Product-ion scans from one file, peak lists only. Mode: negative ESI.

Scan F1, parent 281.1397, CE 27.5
57.033 (17), 59.013 (60), 65.038 (5), 71.013 (14), 73.028 (4), 83.049 (17), 85.028 (8), 87.007 (22), 89.023 (4), 101.024 (7), 111.044 (4), 118.143 (4), 121.065 (5), 123.081 (30), 137.097 (7), 139.075 (4), 153.091 (6), 163.039 (6), 169.101 (7), 171.117 (45), 189.128 (15), 201.128 (11), 207.139 (11), 219.139 (9), 237.149 (68), 281.140 (100)

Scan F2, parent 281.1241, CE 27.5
59.012 (100), 71.013 (5), 85.029 (2), 89.023 (2), 101.023 (3), 113.023 (2), 221.103 (3)

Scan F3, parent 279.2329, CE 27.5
59.012 (1), 71.012 (1), 279.233 (100)

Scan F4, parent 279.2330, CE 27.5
59.013 (3), 71.013 (1), 85.028 (1), 87.924 (1), 101.023 (1), 101.923 (1), 103.919 (1), 106.040 (1), 144.959 (1), 146.938 (1), 192.829 (1), 192.865 (1), 195.876 (1), 234.875 (1), 236.879 (1), 279.233 (100)

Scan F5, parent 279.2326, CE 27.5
70.168 (2), 279.233 (100)

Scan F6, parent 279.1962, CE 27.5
57.033 (1), 59.012 (2), 71.012 (1), 71.049 (1), 73.028 (1), 81.033 (1), 85.028 (1), 96.959 (1), 97.065 (2), 101.023 (1), 107.086 (1), 123.080 (1), 125.096 (5), 135.080 (1), 137.097 (1), 141.127 (1), 177.074 (1), 185.117 (8), 197.060 (1), 197.118 (3), 197.950 (1), 219.029 (1), 234.052 (1), 235.133 (1), 235.170 (1), 235.206 (1), 251.166 (1), 261.150 (2), 261.186 (1), 279.196 (100)

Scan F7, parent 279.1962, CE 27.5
57.033 (1), 59.012 (2), 71.012 (1), 71.049 (1), 73.028 (1), 81.033 (1), 85.028 (1), 96.959 (1), 97.065 (2), 101.023 (1), 107.086 (1), 123.080 (1), 125.096 (5), 135.080 (1), 137.097 (1), 141.127 (1), 177.074 (1), 185.117 (8), 197.060 (1), 197.118 (3), 197.950 (1), 219.029 (1), 234.052 (1), 235.133 (1), 235.170 (1), 235.206 (1), 251.166 (1), 261.150 (2), 261.186 (1), 279.196 (100)

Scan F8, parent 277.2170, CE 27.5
59.012 (1), 71.012 (1), 259.206 (1), 275.199 (1), 277.217 (100)

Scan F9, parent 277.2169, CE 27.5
59.013 (2), 127.075 (1), 233.226 (1), 259.206 (1), 275.202 (1), 277.217 (100)

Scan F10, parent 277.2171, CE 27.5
69.568 (3), 163.101 (1), 228.085 (1), 277.217 (100)

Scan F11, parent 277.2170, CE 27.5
59.012 (5), 71.012 (1), 79.956 (1), 81.952 (1), 85.028 (1), 119.049 (1), 121.028 (1), 205.159 (1), 233.190 (1), 233.227 (1), 259.209 (1), 275.202 (1), 277.217 (100)

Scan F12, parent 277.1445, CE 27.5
59.013 (3), 79.018 (20), 85.028 (1), 87.007 (1), 95.013 (2), 111.008 (2), 121.064 (2), 124.015 (8), 125.024 (1), 125.060 (7), 137.060 (1), 138.031 (1), 139.039 (1), 151.003 (27), 151.039 (2), 152.007 (1), 152.047 (9), 165.055 (7), 179.034 (2), 179.070 (2), 180.078 (13), 184.037 (1), 193.050 (3), 208.073 (35), 209.077 (1), 212.068 (29), 213.071 (1), 277.144 (100)

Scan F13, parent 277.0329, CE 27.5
78.958 (43), 96.968 (100)

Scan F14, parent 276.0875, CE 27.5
59.012 (3), 67.018 (4), 69.033 (4), 71.013 (4), 85.028 (11), 97.028 (5), 101.023 (2), 101.038 (2), 119.049 (12), 131.037 (2), 135.044 (3), 140.049 (3), 144.044 (3), 147.044 (100), 148.048 (5), 157.052 (2), 158.060 (14), 161.060 (2), 189.055 (2)

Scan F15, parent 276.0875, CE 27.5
59.012 (3), 67.018 (4), 69.033 (2), 71.013 (3), 85.028 (10), 97.028 (5), 101.024 (2), 119.049 (10), 133.065 (2), 135.044 (3), 140.050 (3), 144.044 (3), 147.044 (100), 148.047 (4), 158.060 (13), 161.060 (3), 189.055 (3)

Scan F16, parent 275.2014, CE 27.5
59.012 (5), 89.882 (1), 121.101 (1), 177.090 (1), 177.164 (2), 222.055 (1), 231.211 (5), 257.192 (2), 275.201 (100)

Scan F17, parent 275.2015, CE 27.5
59.012 (12), 71.012 (1), 111.008 (3), 131.031 (1), 140.070 (1), 177.164 (4), 191.020 (2), 203.180 (1), 231.211 (15), 275.201 (100)

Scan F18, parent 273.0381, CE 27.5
121.028 (100), 122.032 (3), 147.044 (6), 191.034 (84), 192.038 (5), 273.036 (2)

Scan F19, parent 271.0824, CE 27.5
55.018 (2), 57.033 (2), 59.012 (2), 68.997 (1), 71.013 (7), 72.992 (1), 83.013 (5), 85.028 (5), 95.049 (2), 97.065 (5), 99.008 (3), 109.065 (3), 111.080 (1), 123.080 (4), 125.060 (4), 125.096 (35), 126.099 (2), 135.081 (3), 137.060 (4), 137.096 (3), 139.075 (3), 141.091 (2), 142.998 (2), 151.075 (2), 153.055 (4), 153.091 (14), 154.997 (3), 165.055 (2), 169.086 (4), 173.008 (4), 174.016 (4), 197.045 (3), 197.081 (6), 227.093 (3), 241.071 (3), 271.082 (100)

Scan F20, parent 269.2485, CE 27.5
58.005 (1), 59.012 (1), 69.033 (1), 71.012 (8), 73.028 (10), 84.020 (1), 117.033 (1), 225.222 (1), 237.223 (1), 239.238 (7), 249.224 (1), 251.238 (1), 255.232 (1), 267.233 (8), 269.248 (100)

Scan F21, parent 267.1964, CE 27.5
69.033 (6), 71.049 (11), 221.191 (3), 223.206 (100), 224.210 (7), 267.196 (59)

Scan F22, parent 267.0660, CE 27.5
59.013 (17), 61.987 (3), 71.012 (16), 73.028 (6), 83.013 (4), 85.028 (7), 87.008 (3), 89.023 (9), 101.023 (16), 113.023 (9), 119.034 (3), 121.028 (3), 134.037 (2), 161.045 (5), 197.060 (100), 198.063 (5), 209.043 (3), 223.076 (6), 267.066 (37)

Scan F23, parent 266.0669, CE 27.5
59.012 (84), 70.886 (11), 71.012 (5), 91.054 (5), 116.049 (10), 118.065 (100), 119.049 (5), 119.069 (4), 133.065 (18), 147.044 (7), 160.076 (56), 180.161 (4), 222.077 (12)

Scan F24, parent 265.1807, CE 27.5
54.038 (1), 57.033 (2), 59.013 (7), 70.032 (7), 71.012 (2), 73.028 (2), 78.958 (2), 79.956 (2), 83.049 (2), 85.028 (2), 95.049 (2), 96.959 (2), 97.065 (14), 101.023 (2), 113.096 (2), 121.101 (37), 125.060 (3), 134.046 (2), 135.044 (2), 143.070 (58), 149.097 (3), 149.132 (2), 157.086 (2), 167.107 (3), 177.128 (3), 179.030 (1), 203.107 (4), 203.180 (9), 221.117 (2), 221.191 (3), 237.185 (3), 247.134 (4), 247.170 (47), 248.173 (3), 265.181 (100)

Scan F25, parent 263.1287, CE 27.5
59.012 (3), 79.018 (23), 87.008 (1), 95.013 (2), 111.008 (2), 111.044 (8), 123.008 (1), 124.015 (4), 151.003 (31), 151.039 (6), 152.007 (1), 165.055 (3), 166.063 (27), 167.066 (1), 179.034 (1), 194.058 (50), 195.062 (2), 198.053 (32), 199.056 (1), 263.129 (100)

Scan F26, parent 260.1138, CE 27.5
59.012 (100), 71.013 (13), 71.049 (15), 72.008 (5), 88.039 (13), 98.024 (5), 126.091 (19), 128.071 (58), 144.029 (5), 146.082 (12), 156.887 (2), 200.092 (36), 218.103 (8), 260.114 (14)

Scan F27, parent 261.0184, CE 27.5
96.959 (100), 261.019 (27)

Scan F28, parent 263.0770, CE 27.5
59.012 (100), 71.012 (6), 101.023 (4), 113.023 (5), 121.028 (4), 158.852 (4), 169.962 (4), 175.039 (5), 254.997 (4)

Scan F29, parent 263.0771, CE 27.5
59.012 (100), 60.016 (2), 71.012 (2), 113.023 (4)

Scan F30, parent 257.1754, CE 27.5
58.005 (2), 59.012 (8), 71.012 (1), 73.028 (4), 83.049 (1), 99.007 (1), 99.080 (18), 109.065 (4), 111.080 (2), 113.096 (1), 123.080 (1), 125.096 (4), 127.075 (48), 128.079 (2), 129.091 (20), 139.075 (1), 141.091 (1), 143.107 (2), 155.107 (1), 177.163 (1), 181.122 (1), 195.174 (1), 207.102 (1), 211.170 (5), 213.150 (1), 213.185 (1), 221.152 (1), 221.841 (2), 225.113 (4), 239.165 (9), 240.168 (1), 257.175 (100)

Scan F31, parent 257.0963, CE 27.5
59.012 (4), 74.023 (52), 80.049 (2), 97.040 (4), 99.080 (2), 108.081 (4), 109.039 (9), 110.096 (15), 111.055 (14), 122.096 (6), 125.071 (15), 135.055 (5), 138.043 (2), 150.091 (5), 151.123 (3), 164.095 (4), 169.061 (7), 179.118 (100), 180.122 (5), 211.108 (16), 215.128 (8), 223.108 (74), 224.112 (4)

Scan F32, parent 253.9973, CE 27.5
59.012 (2), 68.997 (3), 79.956 (19), 96.959 (100), 122.975 (5), 124.006 (3), 129.018 (2), 253.997 (12)

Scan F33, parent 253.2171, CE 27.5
66.667 (26), 70.837 (46), 70.840 (43), 94.808 (28), 206.990 (30), 234.393 (33), 253.217 (100)

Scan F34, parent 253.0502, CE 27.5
59.012 (6), 63.023 (9), 65.002 (3), 71.012 (3), 83.012 (1), 85.028 (1), 89.002 (1), 89.023 (2), 101.023 (3), 101.038 (1), 107.013 (4), 113.023 (1), 119.034 (1), 119.049 (2), 139.054 (1), 143.049 (5), 144.053 (1), 145.028 (2), 151.003 (1), 161.045 (1), 165.070 (1), 167.049 (1), 167.061 (1), 180.058 (1), 181.065 (1), 185.060 (1), 209.060 (4), 209.075 (1), 211.039 (1), 225.055 (1), 235.133 (1), 253.050 (100)

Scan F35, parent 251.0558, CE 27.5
59.012 (3), 72.992 (5), 75.007 (4), 87.007 (15), 105.018 (100), 117.034 (6), 119.049 (85), 120.052 (5), 145.029 (18), 163.039 (98), 164.043 (5)

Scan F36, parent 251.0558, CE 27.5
59.012 (2), 72.992 (5), 75.007 (4), 87.008 (7), 105.018 (100), 117.033 (3), 119.049 (35), 145.028 (15), 163.039 (42), 164.043 (2)

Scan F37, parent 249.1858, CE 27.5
59.013 (3), 205.195 (1), 231.177 (1), 247.169 (1), 249.186 (100)

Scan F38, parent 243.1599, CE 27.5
57.033 (3), 59.012 (2), 110.024 (4), 139.112 (2), 169.123 (2), 171.102 (7), 181.123 (4), 195.138 (10), 199.133 (100), 200.137 (8), 213.149 (4), 215.128 (2), 225.112 (3), 225.149 (10), 243.160 (79)

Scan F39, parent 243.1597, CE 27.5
59.012 (7), 61.987 (38), 69.039 (3), 71.012 (4), 80.000 (2), 82.029 (8), 99.007 (3), 110.024 (24), 122.024 (3), 152.034 (4), 183.138 (9), 197.905 (8), 199.133 (3), 200.055 (7), 207.103 (3), 209.074 (2), 211.133 (100), 212.137 (8), 225.113 (8), 226.117 (3), 228.042 (2), 243.160 (6)

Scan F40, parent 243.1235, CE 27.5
57.033 (3), 139.112 (3), 155.107 (2), 155.143 (2), 169.123 (3), 171.102 (5), 181.122 (3), 195.138 (7), 199.133 (100), 200.137 (9), 213.149 (3), 215.128 (3), 225.149 (8), 243.123 (15)

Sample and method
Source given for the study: Passiflora edulis
Acquired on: Q Exactive
Data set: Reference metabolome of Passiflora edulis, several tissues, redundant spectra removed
